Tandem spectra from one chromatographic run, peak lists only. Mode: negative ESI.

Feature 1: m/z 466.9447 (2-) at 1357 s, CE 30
strong (>30%): 423.421 437.436 210.908
medium (5-30%): 214.574 302.598 210.890 214.563 87.044 637.924 255.466 144.794 112.985 417.633 131.095 443.587 343.028 212.412 108.526

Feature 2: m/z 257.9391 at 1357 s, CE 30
strong (>30%): 257.939
medium (5-30%): 210.872 128.009
weak (<5%): 210.859 128.101 165.997 121.988

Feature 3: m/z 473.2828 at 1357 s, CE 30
strong (>30%): 473.283
weak (<5%): 152.015 460.001 72.007

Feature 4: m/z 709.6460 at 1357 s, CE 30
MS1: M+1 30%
strong (>30%): 213.847 91.021
medium (5-30%): 70.955 213.838 468.785 176.869 178.100 315.362 56.058 259.969

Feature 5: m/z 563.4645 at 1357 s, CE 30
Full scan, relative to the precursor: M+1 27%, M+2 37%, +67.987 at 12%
strong (>30%): 495.481 369.691 69.044 139.134 166.169 135.823 324.864 86.919

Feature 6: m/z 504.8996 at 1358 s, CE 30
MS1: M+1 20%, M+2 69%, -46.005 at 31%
strong (>30%): 423.099 407.695 274.102 80.969 341.106

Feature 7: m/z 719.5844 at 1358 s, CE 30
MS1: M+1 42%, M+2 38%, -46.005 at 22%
strong (>30%): 61.987 59.013 151.979 77.909 714.762 231.778 208.890 244.809 448.797 662.426 91.021 205.037 407.175 452.311 133.866

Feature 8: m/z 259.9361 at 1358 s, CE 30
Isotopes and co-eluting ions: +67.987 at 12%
strong (>30%): 259.936
weak (<5%): 124.107 191.946 236.112 88.111 127.905 110.013 119.068

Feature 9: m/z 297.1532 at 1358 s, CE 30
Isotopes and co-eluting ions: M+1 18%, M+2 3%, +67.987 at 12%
strong (>30%): 297.153
weak (<5%): 102.956 281.016 149.009 51.026 161.094

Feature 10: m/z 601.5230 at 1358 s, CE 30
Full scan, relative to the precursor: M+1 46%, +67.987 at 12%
strong (>30%): 238.189 303.150 437.377 239.243 173.895 271.697

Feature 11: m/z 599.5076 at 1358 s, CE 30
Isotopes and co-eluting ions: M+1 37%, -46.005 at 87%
strong (>30%): 91.021 118.104 186.897 88.085 404.267 107.077 118.974 263.230 186.098 318.088

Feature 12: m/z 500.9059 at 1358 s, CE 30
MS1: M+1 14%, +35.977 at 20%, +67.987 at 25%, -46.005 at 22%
strong (>30%): 93.017 104.924 95.107 78.892 128.982 64.097 59.906 158.079

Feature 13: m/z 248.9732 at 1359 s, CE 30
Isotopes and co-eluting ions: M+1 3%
strong (>30%): 248.973
medium (5-30%): 112.985
weak (<5%): 210.224 154.973

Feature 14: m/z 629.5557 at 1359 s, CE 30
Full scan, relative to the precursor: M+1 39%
strong (>30%): 112.984 278.128 510.667 287.115 203.939 229.270 287.935 288.165 305.789 219.203

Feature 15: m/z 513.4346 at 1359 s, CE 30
strong (>30%): 91.021 421.405
medium (5-30%): 93.017 93.000 478.082 133.883 359.772 499.876 80.915 432.795

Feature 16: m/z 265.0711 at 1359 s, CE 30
strong (>30%): 96.959 112.985 129.013 61.987 128.009 129.007 217.090 105.037

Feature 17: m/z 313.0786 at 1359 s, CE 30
strong (>30%): 91.021
medium (5-30%): 59.013 280.918 163.884 64.097 202.950 109.104 132.993 93.961

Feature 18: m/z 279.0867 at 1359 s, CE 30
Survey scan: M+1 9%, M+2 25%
strong (>30%): 128.009
medium (5-30%): 215.115 243.110 236.916
weak (<5%): 232.926

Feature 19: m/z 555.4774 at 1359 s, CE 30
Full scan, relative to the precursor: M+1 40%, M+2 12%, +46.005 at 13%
strong (>30%): 91.021 93.017 463.453 535.492
medium (5-30%): 93.000 133.068 79.062 74.990 284.035 471.747 90.944 71.923 50.963 96.870 118.834

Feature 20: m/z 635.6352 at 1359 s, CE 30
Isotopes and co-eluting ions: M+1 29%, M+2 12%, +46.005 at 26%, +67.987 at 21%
strong (>30%): 635.632 59.013 91.021
medium (5-30%): 61.987 567.536 162.140 441.817 222.212 135.869 142.917 416.059 128.912 188.027 322.324 190.789 139.183

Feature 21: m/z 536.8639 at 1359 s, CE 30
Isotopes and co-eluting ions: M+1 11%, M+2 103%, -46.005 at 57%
strong (>30%): 59.013 507.514 91.021
medium (5-30%): 205.141 178.096 112.985 50.053 160.160 250.923 84.069 80.948 83.007

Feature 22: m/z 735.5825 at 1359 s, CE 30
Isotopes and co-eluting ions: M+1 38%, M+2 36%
strong (>30%): 91.021 594.560 595.437 126.168 129.876 410.378 420.214 113.841 516.237 86.908 169.853 132.039

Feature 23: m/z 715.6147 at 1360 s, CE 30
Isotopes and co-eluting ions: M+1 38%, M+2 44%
strong (>30%): 107.912 539.022 374.959 297.876 88.014 224.222

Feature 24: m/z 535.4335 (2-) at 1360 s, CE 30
strong (>30%): 210.349 467.446
medium (5-30%): 302.599 210.339 467.409 162.138 708.810 502.974 291.156 724.710 89.112 120.233 203.690 283.648 602.390 113.492 141.368 144.901

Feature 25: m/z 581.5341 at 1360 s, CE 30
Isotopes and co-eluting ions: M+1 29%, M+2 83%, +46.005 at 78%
strong (>30%): 91.021 213.869 565.504
medium (5-30%): 237.855 213.047 93.000 80.096 298.866 59.013 180.002

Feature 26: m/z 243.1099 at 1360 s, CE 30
strong (>30%): 174.955 146.960 215.115 187.119
medium (5-30%): 115.920 100.933 159.124 225.008 213.864 175.097
weak (<5%): 181.159 158.975 113.034 179.797 213.186 78.944

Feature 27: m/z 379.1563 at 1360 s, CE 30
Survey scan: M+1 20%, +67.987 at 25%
strong (>30%): 311.169
medium (5-30%): 174.955
weak (<5%): 282.217 187.142 133.834

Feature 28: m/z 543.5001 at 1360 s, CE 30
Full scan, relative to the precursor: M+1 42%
strong (>30%): 424.068 162.128 221.043 92.011 224.258

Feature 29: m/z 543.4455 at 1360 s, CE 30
strong (>30%): 210.479 214.570 210.498 302.595 214.560
medium (5-30%): 420.251 137.333 203.369 214.582 83.659 224.168 64.559 334.504 72.671 82.785 73.344

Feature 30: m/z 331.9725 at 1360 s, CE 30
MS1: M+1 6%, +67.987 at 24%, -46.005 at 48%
strong (>30%): 128.009 210.990 217.979
medium (5-30%): 195.997 106.985 112.984 246.242 60.031
weak (<5%): 64.040 107.964 61.994

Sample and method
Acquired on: Thermo Q Exactive HF-X Orbitrap
Method: reversed phase C30, polarity switching
Run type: pooled QC
This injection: material: Blood (plasma); sample source: Plasma VLDL Fraction; sec fraction: QC Pool
Title: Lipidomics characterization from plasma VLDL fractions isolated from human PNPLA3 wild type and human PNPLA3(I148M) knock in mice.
